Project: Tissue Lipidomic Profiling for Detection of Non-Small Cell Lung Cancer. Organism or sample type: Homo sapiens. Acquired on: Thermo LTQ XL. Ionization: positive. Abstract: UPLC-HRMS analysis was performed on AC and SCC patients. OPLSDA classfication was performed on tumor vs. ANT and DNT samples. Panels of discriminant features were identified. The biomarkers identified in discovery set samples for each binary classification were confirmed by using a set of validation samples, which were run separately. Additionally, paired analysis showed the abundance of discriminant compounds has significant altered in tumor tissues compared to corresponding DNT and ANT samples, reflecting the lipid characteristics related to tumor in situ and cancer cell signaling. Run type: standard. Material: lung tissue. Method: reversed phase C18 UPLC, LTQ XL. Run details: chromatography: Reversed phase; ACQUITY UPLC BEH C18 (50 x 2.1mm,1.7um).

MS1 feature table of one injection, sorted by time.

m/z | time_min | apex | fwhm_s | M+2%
193.974 | 11.40 | 1.8e3 | 4 | -
315.817 | 11.40 | 1.7e3 | 6 | -
197.411 | 11.40 | 1.6e3 | 21 | -
350.264 | 11.40 | 1.5e3 | 27 | -
191.051 | 11.40 | 1.4e3 | 11 | -
130.086 | 11.40 | 1.3e3 | 16 | -
181.132 | 11.40 | 1.3e3 | 19 | -
172.133 | 11.42 | 1.7e3 | 11 | -
146.116 | 11.42 | 1.7e3 | 23 | -
158.055 | 11.42 | 1.1e3 | 11 | -
384.338 | 11.44 | 5.5e3 | 7 | -
199.245 | 11.44 | 5.0e3 | 28 | -
133.104 | 11.44 | 2.5e3 | 47 | -
967.175 | 11.44 | 2.4e3 | 8 | -
142.937 | 11.44 | 2.2e3 | 11 | -
457.438 | 11.44 | 1.7e3 | 8 | -
131.117 | 11.44 | 1.4e3 | 8 | -
127.085 | 11.44 | 1.2e3 | 11 | -
344.226 | 11.44 | 9.8e2 | 11 | -
338.332 | 11.46 | 2.5e3 | 12 | -
141.137 | 11.46 | 1.3e3 | 8 | -
155.117 | 11.46 | 1.2e3 | 5 | -
197.332 | 11.47 | 7.4e3 | 19 | -
437.347 | 11.47 | 2.7e3 | 41 | -
188.127 | 11.47 | 2.3e3 | 65 | -
144.064 | 11.47 | 1.5e3 | 16 | -
328.273 | 11.47 | 1.2e3 | 7 | -
118.085 | 11.49 | 5.2e4 | 51 | -
136.061 | 11.49 | 1.8e4 | 18 | -
112.049 | 11.49 | 3.4e3 | 42 | -
125.070 | 11.49 | 3.0e3 | 19 | -
279.092 | 11.49 | 1.4e3 | 6 | -
53.991 | 11.49 | 7.6e2 | 11 | -
167.012 | 11.51 | 8.7e3 | 6 | -
406.331 | 11.51 | 5.7e3 | 13 | -
274.275 | 11.51 | 4.1e3 | 46 | -
239.149 | 11.51 | 2.2e3 | 12 | -
618.999 | 11.51 | 2.2e3 | 12 | -
284.293 | 11.51 | 2.2e3 | 14 | -
98.059 | 11.51 | 1.8e3 | 20 | -
174.111 | 11.51 | 1.8e3 | 15 | -
360.179 | 11.51 | 1.3e3 | 8 | -
708.514 | 11.51 | 1.2e3 | 8 | -
152.069 | 11.53 | 2.4e4 | 133 | -
358.368 | 11.53 | 2.8e3 | 5 | -
708.506 | 11.53 | 2.6e3 | 31 | -
240.145 | 11.53 | 2.1e3 | 13 | -
306.240 | 11.53 | 2.1e3 | 12 | -
151.034 | 11.53 | 1.4e3 | 11 | -
90.090 | 11.54 | 2.9e4 | 79 | -
197.334 | 11.54 | 8.0e3 | 14 | -
199.242 | 11.54 | 5.7e3 | 11 | -
796.960 | 11.54 | 3.8e3 | 19 | -
238.049 | 11.54 | 2.6e3 | 30 | -
197.253 | 11.54 | 2.3e3 | 15 | -
86.059 | 11.54 | 2.1e3 | 14 | -
104.106 | 11.54 | 2.0e3 | 45 | -
339.342 | 11.54 | 1.8e3 | 12 | -
177.101 | 11.54 | 1.8e3 | 17 | -
97.075 | 11.54 | 1.5e3 | 13 | -
197.414 | 11.54 | 1.4e3 | 15 | -
412.378 | 11.54 | 1.4e3 | 14 | -
393.288 | 11.54 | 1.3e3 | 39 | -
69.636 | 11.54 | 1.2e3 | 24 | -
74.059 | 11.56 | 6.4e3 | 50 | -
388.394 | 11.56 | 1.9e3 | 18 | -
1142.270 | 11.56 | 1.3e3 | 11 | -
83.074 | 11.56 | 1.0e3 | 13 | -
328.286 | 11.58 | 6.8e3 | 16 | -
384.353 | 11.58 | 4.1e3 | 17 | -
144.101 | 11.58 | 4.0e3 | 12 | -
429.414 | 11.58 | 2.4e3 | 20 | -
138.057 | 11.58 | 2.1e3 | 11 | -
68.780 | 11.58 | 1.5e3 | 50 | -
101.070 | 11.60 | 5.1e3 | 5 | -
166.086 | 11.60 | 2.6e3 | 14 | -
142.937 | 11.60 | 2.0e3 | 38 | -
413.262 | 11.60 | 1.9e3 | 18 | -
189.096 | 11.60 | 1.4e3 | 16 | -
320.968 | 11.60 | 1.0e3 | 15 | -
96.043 | 11.61 | 7.3e3 | 4 | -
374.346 | 11.61 | 3.5e3 | 5 | -
168.124 | 11.61 | 3.3e3 | 12 | -
429.391 | 11.61 | 2.5e3 | 14 | -
244.191 | 11.61 | 1.7e3 | 12 | -
153.101 | 11.61 | 1.5e3 | 18 | -
117.146 | 11.61 | 9.3e2 | 5 | -
163.123 | 11.63 | 2.2e3 | 7 | -
146.979 | 11.63 | 2.0e3 | 8 | -
329.289 | 11.63 | 1.5e3 | 15 | -
149.022 | 11.63 | 1.4e3 | 17 | -
231.115 | 11.63 | 1.3e3 | 25 | -
99.054 | 11.63 | 1.2e3 | 13 | -
436.343 | 11.65 | 1.2e4 | 30 | -
178.123 | 11.65 | 2.4e3 | 33 | -
164.091 | 11.65 | 1.6e3 | 13 | -
193.974 | 11.65 | 1.5e3 | 8 | -
115.085 | 11.65 | 1.2e3 | 8 | -
132.064 | 11.65 | 1.2e3 | 17 | -
160.132 | 11.65 | 1.1e3 | 16 | -
61.064 | 11.67 | 5.3e4 | 8 | -
59.059 | 11.67 | 4.5e4 | 11 | -
180.101 | 11.67 | 2.1e3 | 24 | -
88.556 | 11.67 | 1.3e3 | 4 | -
273.488 | 11.69 | 4.9e3 | 36 | -
205.087 | 11.69 | 2.3e3 | 10 | -
371.323 | 11.69 | 1.5e3 | 15 | -
61.064 | 11.70 | 5.4e4 | 5 | -
118.085 | 11.70 | 4.9e4 | 6 | -
338.344 | 11.70 | 3.8e3 | 19 | -
384.358 | 11.70 | 2.4e3 | 17 | -
135.002 | 11.70 | 2.3e3 | 10 | -
82.944 | 11.70 | 1.7e3 | 15 | -
199.254 | 11.70 | 1.7e3 | 18 | -
128.069 | 11.72 | 4.8e3 | 11 | -
104.114 | 11.72 | 2.8e3 | 6 | -
139.049 | 11.72 | 1.7e3 | 35 | -
141.138 | 11.72 | 1.7e3 | 16 | -
201.007 | 11.72 | 1.3e3 | 18 | -
80.947 | 11.74 | 6.4e3 | 27 | -
170.065 | 11.74 | 4.1e3 | 16 | -
522.599 | 11.74 | 2.5e3 | 10 | -
161.106 | 11.74 | 1.8e3 | 7 | -
132.002 | 11.74 | 1.8e3 | 10 | -
148.076 | 11.74 | 1.7e3 | 7 | -
186.147 | 11.74 | 1.4e3 | 15 | -
137.046 | 11.74 | 1.3e3 | 16 | -
179.063 | 11.74 | 1.3e3 | 12 | -
289.225 | 11.74 | 1.1e3 | 18 | -
61.064 | 11.76 | 5.3e4 | 9 | -
120.043 | 11.76 | 1.7e4 | 6 | -
96.047 | 11.76 | 5.3e3 | 6 | -
384.336 | 11.76 | 3.8e3 | 10 | -
238.049 | 11.76 | 1.8e3 | 6 | -
254.158 | 11.76 | 1.3e3 | 17 | -
197.338 | 11.77 | 7.7e3 | 7 | -
172.133 | 11.77 | 2.2e3 | 7 | -
79.022 | 11.77 | 2.2e3 | 18 | -
53.986 | 11.77 | 2.2e3 | 6 | -
158.080 | 11.77 | 1.5e3 | 19 | -
197.257 | 11.77 | 1.5e3 | 16 | -
151.095 | 11.79 | 3.1e4 | 5 | -
195.122 | 11.79 | 2.8e4 | 8 | -
324.218 | 11.79 | 8.9e3 | 4 | -
186.044 | 11.79 | 4.1e3 | 33 | -
96.080 | 11.79 | 3.1e3 | 7 | -
429.884 | 11.79 | 2.9e3 | 22 | -
191.061 | 11.79 | 1.6e3 | 19 | -
466.227 | 11.79 | 1.6e3 | 8 | -
197.418 | 11.79 | 1.4e3 | 15 | -
154.759 | 11.79 | 1.3e3 | 17 | -
205.074 | 11.81 | 2.4e3 | 18 | -
315.835 | 11.81 | 1.8e3 | 17 | -
268.077 | 11.81 | 1.7e3 | 12 | -
116.081 | 11.81 | 1.6e3 | 18 | -
120.043 | 11.83 | 1.9e4 | 15 | -
274.275 | 11.83 | 4.4e3 | 18 | -
158.116 | 11.83 | 2.9e3 | 10 | -
241.812 | 11.83 | 2.0e3 | 17 | -
383.397 | 11.83 | 1.8e3 | 23 | -
275.276 | 11.83 | 1.6e3 | 16 | -
178.158 | 11.83 | 1.6e3 | 28 | -
158.964 | 11.83 | 1.5e3 | 11 | -
60.453 | 11.83 | 1.3e3 | 22 | -
58.064 | 11.83 | 1.0e3 | 7 | -
239.149 | 11.84 | 2.8e3 | 19 | -
437.347 | 11.84 | 2.7e3 | 32 | -
967.237 | 11.84 | 2.5e3 | 17 | -
97.075 | 11.84 | 1.5e3 | 6 | -
288.920 | 11.84 | 1.3e3 | 6 | -
127.122 | 11.86 | 5.8e3 | 12 | -
136.074 | 11.86 | 2.2e3 | 40 | -
339.345 | 11.86 | 1.8e3 | 17 | -
121.064 | 11.86 | 1.2e3 | 14 | -
123.054 | 11.88 | 1.0e4 | 56 | -
360.361 | 11.88 | 1.3e3 | 8 | -
61.064 | 11.90 | 5.7e4 | 3 | -
384.353 | 11.90 | 3.8e3 | 21 | -
429.389 | 11.90 | 2.1e3 | 19 | -
54.004 | 11.90 | 1.2e3 | 6 | -
201.111 | 11.90 | 1.2e3 | 10 | -
153.073 | 11.90 | 9.9e2 | 6 | -
392.289 | 11.92 | 5.7e3 | 16 | -
314.267 | 11.92 | 1.7e3 | 13 | -
119.088 | 11.92 | 1.1e3 | 14 | -
60.455 | 11.92 | 1.1e3 | 13 | -
436.344 | 11.93 | 9.9e3 | 44 | -
197.337 | 11.93 | 7.2e3 | 11 | -
370.292 | 11.93 | 2.8e3 | 22 | -
186.221 | 11.93 | 2.5e3 | 24 | -
132.002 | 11.93 | 2.0e3 | 7 | -
210.132 | 11.93 | 1.6e3 | 14 | -
199.237 | 11.93 | 1.2e3 | 6 | -
328.286 | 11.95 | 7.6e3 | 21 | -
149.022 | 11.95 | 1.9e3 | 14 | -
152.946 | 11.95 | 1.6e3 | 16 | -
256.176 | 11.97 | 3.5e3 | 16 | -
280.164 | 11.97 | 3.4e3 | 9 | -
122.080 | 11.97 | 2.4e3 | 43 | -
118.121 | 11.97 | 2.1e3 | 109 | -
96.080 | 11.97 | 1.8e3 | 5 | -
137.070 | 11.97 | 1.2e3 | 10 | -
62.067 | 11.97 | 1.1e3 | 14 | -
283.444 | 11.97 | 9.6e2 | 10 | -
90.054 | 11.99 | 1.5e4 | 60 | -
144.981 | 11.99 | 7.4e3 | 29 | -
96.047 | 11.99 | 6.4e3 | 49 | -
138.052 | 11.99 | 2.4e3 | 10 | -
177.101 | 11.99 | 2.1e3 | 37 | -
238.048 | 11.99 | 1.9e3 | 14 | -
99.090 | 11.99 | 1.9e3 | 7 | -
315.848 | 11.99 | 1.7e3 | 5 | -
466.227 | 11.99 | 1.4e3 | 13 | -
275.275 | 11.99 | 1.4e3 | 6 | -
118.085 | 12.00 | 5.2e4 | 20 | -
88.075 | 12.00 | 3.5e4 | 46 | -
374.347 | 12.00 | 2.6e3 | 15 | -
139.122 | 12.00 | 2.5e3 | 49 | -
164.144 | 12.00 | 2.2e3 | 20 | -
279.152 | 12.00 | 2.2e3 | 29 | -
413.263 | 12.00 | 1.9e3 | 20 | -
284.293 | 12.00 | 1.8e3 | 54 | -
279.152 | 12.00 | 1.8e3 | 17 | -
139.058 | 12.00 | 1.5e3 | 15 | -
383.401 | 12.00 | 1.5e3 | 11 | -
244.191 | 12.00 | 1.4e3 | 6 | -
254.159 | 12.00 | 1.3e3 | 15 | -
61.064 | 12.02 | 5.5e4 | 6 | -
116.069 | 12.02 | 7.9e3 | 44 | -
429.903 | 12.02 | 3.4e3 | 8 | -
186.147 | 12.02 | 2.2e3 | 36 | -
114.090 | 12.04 | 2.6e3 | 5 | -
388.390 | 12.04 | 2.3e3 | 26 | -
97.038 | 12.04 | 2.2e3 | 46 | -
708.504 | 12.04 | 1.9e3 | 8 | -
226.950 | 12.04 | 1.1e3 | 7 | -
197.332 | 12.06 | 7.3e3 | 7 | -
237.092 | 12.06 | 3.4e3 | 23 | -
967.282 | 12.06 | 2.3e3 | 14 | -
174.128 | 12.06 | 1.7e3 | 9 | -
103.112 | 12.06 | 1.3e3 | 13 | -
255.194 | 12.06 | 1.1e3 | 14 | -
69.636 | 12.07 | 1.4e3 | 15 | -
54.000 | 12.07 | 1.0e3 | 6 | -
59.048 | 12.09 | 1.9e4 | 21 | -
130.085 | 12.09 | 1.0e4 | 155 | -
196.116 | 12.09 | 3.8e3 | 10 | -
144.064 | 12.09 | 1.0e3 | 8 | -
195.121 | 12.11 | 3.8e4 | 21 | -
796.970 | 12.11 | 3.5e3 | 50 | -
967.293 | 12.11 | 2.5e3 | 37 | -
167.013 | 12.11 | 2.4e3 | 16 | -
619.069 | 12.11 | 2.4e3 | 16 | -
302.303 | 12.11 | 2.2e3 | 69 | -
191.072 | 12.11 | 1.6e3 | 49 | -
213.151 | 12.11 | 1.3e3 | 17 | -
199.244 | 12.13 | 5.7e3 | 10 | -
125.070 | 12.13 | 2.3e3 | 42 | -
204.121 | 12.13 | 1.4e3 | 13 | -
153.101 | 12.13 | 1.2e3 | 7 | -
151.095 | 12.14 | 3.5e4 | 12 | -
384.334 | 12.14 | 3.5e3 | 18 | -
88.553 | 12.14 | 2.2e3 | 33 | -
132.002 | 12.14 | 1.5e3 | 13 | -
53.994 | 12.14 | 1.1e3 | 6 | -
125.106 | 12.14 | 1.1e3 | 7 | -
120.043 | 12.16 | 1.9e4 | 13 | -
74.095 | 12.16 | 1.4e4 | 156 | -
197.330 | 12.16 | 7.4e3 | 13 | -
163.122 | 12.16 | 5.2e3 | 31 | -
279.166 | 12.16 | 2.4e3 | 6 | -
205.073 | 12.16 | 2.3e3 | 8 | -
141.101 | 12.16 | 2.0e3 | 18 | -
199.238 | 12.16 | 2.0e3 | 13 | -
234.132 | 12.16 | 2.0e3 | 20 | -
152.946 | 12.16 | 1.9e3 | 12 | -
205.119 | 12.16 | 1.9e3 | 5 | -
117.101 | 12.16 | 1.8e3 | 15 | -
82.944 | 12.16 | 1.4e3 | 6 | -
68.786 | 12.16 | 1.2e3 | 13 | -
61.064 | 12.18 | 5.4e4 | 12 | -
118.085 | 12.18 | 4.8e4 | 7 | -
566.544 | 12.18 | 4.8e3 | 7 | -
199.242 | 12.18 | 4.5e3 | 22 | -
196.125 | 12.18 | 2.2e3 | 58 | -
315.853 | 12.18 | 1.6e3 | 22 | -
226.950 | 12.18 | 1.5e3 | 15 | -
192.137 | 12.18 | 1.4e3 | 11 | -
127.085 | 12.18 | 1.4e3 | 8 | -
154.769 | 12.18 | 1.1e3 | 7 | -
90.054 | 12.20 | 1.4e4 | 21 | -
72.080 | 12.20 | 7.8e3 | 32 | -
101.070 | 12.20 | 5.0e3 | 23 | -
210.132 | 12.20 | 2.0e3 | 37 | -
325.221 | 12.20 | 1.9e3 | 20 | -
350.263 | 12.20 | 1.9e3 | 10 | -
328.261 | 12.20 | 1.9e3 | 10 | -
88.554 | 12.20 | 1.9e3 | 60 | -
1229.968 | 12.20 | 1.7e3 | 13 | -
283.833 | 12.20 | 1.0e3 | 6 | -
121.124 | 12.21 | 3.4e3 | 6 | -
64.014 | 12.21 | 3.2e3 | 7 | -
137.046 | 12.21 | 2.1e3 | 19 | -
177.034 | 12.21 | 2.1e3 | 20 | -
97.075 | 12.21 | 1.9e3 | 17 | -
159.112 | 12.21 | 1.9e3 | 20 | -
180.101 | 12.23 | 3.3e3 | 25 | -
429.910 | 12.23 | 3.2e3 | 36 | -
70.934 | 12.23 | 2.9e3 | 12 | -
98.095 | 12.23 | 2.0e3 | 42 | -
119.088 | 12.23 | 1.5e3 | 21 | -
283.638 | 12.23 | 1.1e3 | 8 | -
177.006 | 12.23 | 9.8e2 | 10 | -
59.059 | 12.25 | 5.3e4 | 6 | -
59.048 | 12.25 | 1.8e4 | 21 | -
392.289 | 12.25 | 4.9e3 | 16 | -
566.553 | 12.25 | 2.5e3 | 17 | -
143.080 | 12.25 | 2.2e3 | 65 | -
338.320 | 12.25 | 2.2e3 | 10 | -
161.071 | 12.25 | 2.0e3 | 10 | -
330.338 | 12.25 | 1.9e3 | 14 | -
280.164 | 12.27 | 4.0e3 | 11 | -
60.456 | 12.27 | 1.5e3 | 26 | -
117.101 | 12.27 | 1.5e3 | 6 | -
158.055 | 12.27 | 1.4e3 | 19 | -
53.552 | 12.27 | 1.4e3 | 25 | -
199.252 | 12.27 | 1.4e3 | 16 | -
223.116 | 12.27 | 1.4e3 | 7 | -
143.153 | 12.27 | 1.2e3 | 21 | -
283.541 | 12.27 | 1.1e3 | 4 | -
197.333 | 12.29 | 7.8e3 | 17 | -
121.119 | 12.29 | 5.1e3 | 8 | -
112.049 | 12.29 | 3.2e3 | 43 | -
86.059 | 12.29 | 2.7e3 | 42 | -
466.221 | 12.29 | 2.4e3 | 25 | -
708.505 | 12.29 | 2.0e3 | 26 | -
104.087 | 12.29 | 1.8e3 | 39 | -
197.253 | 12.29 | 1.6e3 | 31 | -
190.106 | 12.29 | 1.1e3 | 7 | -
328.286 | 12.30 | 5.8e3 | 6 | -
384.357 | 12.30 | 3.4e3 | 34 | -
79.022 | 12.30 | 2.6e3 | 14 | -
132.064 | 12.30 | 1.5e3 | 12 | -
197.336 | 12.32 | 6.7e3 | 13 | -
214.088 | 12.32 | 2.3e3 | 37 | -
158.117 | 12.32 | 1.7e3 | 6 | -
184.170 | 12.32 | 1.5e3 | 11 | -
101.114 | 12.34 | 1.5e3 | 12 | -
231.115 | 12.34 | 1.4e3 | 22 | -
69.636 | 12.34 | 1.3e3 | 23 | -
100.075 | 12.36 | 1.0e4 | 64 | -
274.275 | 12.36 | 2.6e3 | 12 | -
182.984 | 12.36 | 1.0e3 | 10 | -
619.061 | 12.37 | 2.4e3 | 8 | -
250.174 | 12.37 | 2.4e3 | 30 | -
197.414 | 12.37 | 1.6e3 | 18 | -
153.101 | 12.37 | 1.5e3 | 20 | -
195.122 | 12.39 | 3.7e4 | 48 | -
386.355 | 12.39 | 2.5e3 | 43 | -
109.075 | 12.39 | 1.9e3 | 36 | -
339.331 | 12.39 | 1.2e3 | 11 | -
431.413 | 12.41 | 2.2e3 | 45 | -
315.849 | 12.41 | 1.4e3 | 10 | -
144.137 | 12.41 | 1.3e3 | 12 | -
178.035 | 12.41 | 1.3e3 | 8 | -
180.079 | 12.43 | 2.7e3 | 36 | -
199.255 | 12.43 | 2.6e3 | 7 | -
143.117 | 12.43 | 2.4e3 | 15 | -
139.049 | 12.43 | 2.1e3 | 39 | -
1229.983 | 12.43 | 2.1e3 | 7 | -
110.059 | 12.43 | 2.1e3 | 8 | -
149.022 | 12.43 | 1.5e3 | 14 | -
151.034 | 12.43 | 1.5e3 | 4 | -
755.482 | 12.43 | 1.1e3 | 15 | -
190.106 | 12.43 | 1.0e3 | 17 | -
120.043 | 12.44 | 1.9e4 | 23 | -
205.086 | 12.44 | 3.8e3 | 7 | -
187.106 | 12.44 | 1.9e3 | 8 | -
429.417 | 12.44 | 1.8e3 | 11 | -
432.233 | 12.46 | 2.3e3 | 87 | -
350.266 | 12.46 | 1.3e3 | 15 | -
152.071 | 12.48 | 2.2e3 | 8 | -
102.130 | 12.48 | 2.2e3 | 12 | -
141.101 | 12.48 | 1.8e3 | 24 | -
315.854 | 12.48 | 1.4e3 | 6 | -
360.178 | 12.48 | 1.4e3 | 39 | -
246.169 | 12.48 | 1.3e3 | 10 | -
283.542 | 12.48 | 1.1e3 | 11 | -
107.069 | 12.48 | 9.8e2 | 7 | -
151.095 | 12.50 | 2.7e4 | 10 | -
205.118 | 12.50 | 2.3e3 | 7 | -
190.123 | 12.50 | 1.5e3 | 11 | -
279.727 | 12.50 | 1.1e3 | 13 | -
105.041 | 12.51 | 5.4e3 | 7 | -
144.101 | 12.51 | 1.8e3 | 6 | -
158.080 | 12.51 | 1.4e3 | 16 | -
96.080 | 12.53 | 2.1e3 | 15 | -
97.075 | 12.53 | 1.9e3 | 35 | -
142.937 | 12.53 | 1.9e3 | 20 | -
401.374 | 12.53 | 1.8e3 | 12 | -
